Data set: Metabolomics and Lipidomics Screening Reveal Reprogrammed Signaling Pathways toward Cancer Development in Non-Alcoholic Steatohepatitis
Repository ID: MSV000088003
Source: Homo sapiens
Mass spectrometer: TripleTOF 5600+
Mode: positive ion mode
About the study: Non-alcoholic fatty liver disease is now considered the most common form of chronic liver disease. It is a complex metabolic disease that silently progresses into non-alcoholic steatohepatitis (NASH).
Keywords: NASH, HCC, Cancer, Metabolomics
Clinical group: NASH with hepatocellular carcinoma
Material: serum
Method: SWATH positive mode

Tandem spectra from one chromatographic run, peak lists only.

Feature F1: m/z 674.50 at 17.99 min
mz,intensity
184.073,16
429.092,24
520.319,26
560.310,77
616.173,100
617.179,37
654.132,25
659.377,16
665.383,81
666.383,46

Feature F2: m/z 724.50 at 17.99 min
mz,intensity
184.073,88
520.313,21
560.309,76
561.316,15
701.552,16
703.573,100
704.545,83
705.543,37
709.410,65
710.420,32

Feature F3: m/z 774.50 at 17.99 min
mz,intensity
520.317,35
560.304,88
561.315,27
753.436,100
754.454,27
758.214,25
759.530,21
760.230,17
769.458,32
771.436,26

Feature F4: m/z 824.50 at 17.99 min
mz,intensity
518.304,23
520.313,59
521.322,22
544.330,38
560.309,100
561.322,29
804.578,27
813.511,24
820.561,29
821.554,31

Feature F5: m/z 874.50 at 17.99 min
mz,intensity
520.317,21
544.340,24
560.313,100
561.312,35
562.312,14
850.494,13
855.442,12
864.479,11
871.410,37
872.413,15

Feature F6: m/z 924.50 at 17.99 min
mz,intensity
504.336,25
518.310,27
520.314,45
544.342,26
560.313,100
561.314,35
562.319,20
902.462,17
907.253,14
922.004,16

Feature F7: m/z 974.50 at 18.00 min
mz,intensity
504.333,20
518.297,18
520.310,42
521.321,15
522.354,30
544.331,50
545.340,18
560.308,100
561.310,25
972.635,20

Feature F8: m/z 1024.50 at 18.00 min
mz,intensity
518.305,16
520.318,28
522.353,36
544.335,40
560.310,100
561.311,31
1001.696,22
1002.694,17
1003.699,37
1004.704,31

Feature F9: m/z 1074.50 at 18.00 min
mz,intensity
518.298,11
520.315,18
544.335,26
545.340,11
560.310,100
561.315,30
1060.710,10
1065.679,61
1066.684,38
1067.660,13

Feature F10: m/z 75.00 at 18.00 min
mz,intensity
51.023,5
53.001,9
53.036,4
59.049,100
60.049,6
61.037,16
69.043,20
70.064,4
72.078,9

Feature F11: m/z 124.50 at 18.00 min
mz,intensity
58.066,65
59.049,36
59.073,19
65.039,21
72.082,18
73.065,15
91.056,18
118.087,100
119.089,19
121.029,16

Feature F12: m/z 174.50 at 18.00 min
mz,intensity
105.070,14
107.049,14
133.064,13
135.044,33
149.024,39
150.027,13
158.094,15
158.152,100
162.113,27
170.096,25

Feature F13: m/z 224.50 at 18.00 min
mz,intensity
149.022,98
159.065,37
177.056,36
205.157,100
207.164,31
214.093,31
217.104,40
219.174,31
220.180,56
222.114,31

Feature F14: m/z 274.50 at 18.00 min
mz,intensity
57.069,4
121.027,3
149.023,100
150.027,14
205.085,12
253.217,6
256.301,12
270.315,17

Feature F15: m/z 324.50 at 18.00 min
mz,intensity
106.083,14
119.086,16
147.081,100
212.239,13
255.233,12
303.231,12
304.182,17
304.301,81
305.305,18
316.286,42

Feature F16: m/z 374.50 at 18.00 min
mz,intensity
129.055,27
147.081,38
149.023,100
335.283,33
355.072,33
355.231,26
357.271,25
363.311,45
366.297,29
371.110,42

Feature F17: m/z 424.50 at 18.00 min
mz,intensity
177.127,21
266.282,23
279.233,20
367.299,32
377.281,22
395.294,100
396.297,36
413.306,63
414.312,27
420.290,17

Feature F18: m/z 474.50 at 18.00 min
mz,intensity
86.097,19
104.106,95
125.001,33
166.064,19
181.028,24
184.074,100
240.100,27
339.288,21
363.312,30
401.267,29

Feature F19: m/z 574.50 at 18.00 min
mz,intensity
104.108,17
501.241,46
502.244,17
503.242,7
522.357,9
560.312,100
561.319,63
562.315,33
563.322,11
567.171,4

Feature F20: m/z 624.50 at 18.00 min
mz,intensity
227.201,21
355.071,33
544.335,23
560.314,73
561.314,26
610.184,37
611.187,26
616.177,100
617.184,37
621.361,33

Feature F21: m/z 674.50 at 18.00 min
mz,intensity
227.201,21
520.312,30
560.306,75
561.310,24
616.171,100
617.183,32
654.124,26
665.387,69
666.397,26
671.456,31

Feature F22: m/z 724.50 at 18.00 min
mz,intensity
184.073,73
520.321,20
560.309,67
561.313,15
703.575,100
704.562,55
705.561,33
709.416,59
710.419,24
715.480,19

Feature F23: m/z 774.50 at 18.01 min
mz,intensity
501.239,18
518.299,18
520.318,30
560.309,100
561.309,34
753.438,83
754.439,30
758.224,31
759.223,30
769.474,37

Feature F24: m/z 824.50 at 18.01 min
mz,intensity
504.338,23
518.307,26
520.313,39
522.337,19
544.338,41
560.313,100
561.314,36
804.566,34
805.568,19
820.565,35

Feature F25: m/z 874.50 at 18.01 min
mz,intensity
501.240,12
518.299,12
520.311,21
521.321,9
544.334,26
545.343,11
560.312,100
561.315,27
871.423,20
872.422,11

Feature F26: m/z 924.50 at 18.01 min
mz,intensity
502.326,25
504.341,23
518.297,42
520.312,51
544.334,23
560.310,100
561.310,39
562.314,16
908.272,13
913.598,15

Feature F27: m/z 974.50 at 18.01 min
mz,intensity
504.342,17
518.293,19
520.309,33
522.348,36
544.336,39
545.331,18
560.308,100
561.312,37
562.315,15
961.668,10

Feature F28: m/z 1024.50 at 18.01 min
mz,intensity
518.296,21
520.313,33
522.354,36
544.338,42
560.311,100
561.313,32
1001.687,43
1002.678,26
1003.702,44
1004.704,24

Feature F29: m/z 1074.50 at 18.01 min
mz,intensity
518.303,11
520.314,24
544.337,25
560.311,100
561.319,27
562.309,13
1054.650,11
1065.695,49
1066.692,37
1067.693,12

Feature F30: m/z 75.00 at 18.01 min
mz,intensity
53.002,14
53.039,4
55.054,4
59.049,100
60.049,8
61.031,13
69.045,21
70.064,14
72.082,6
73.063,8
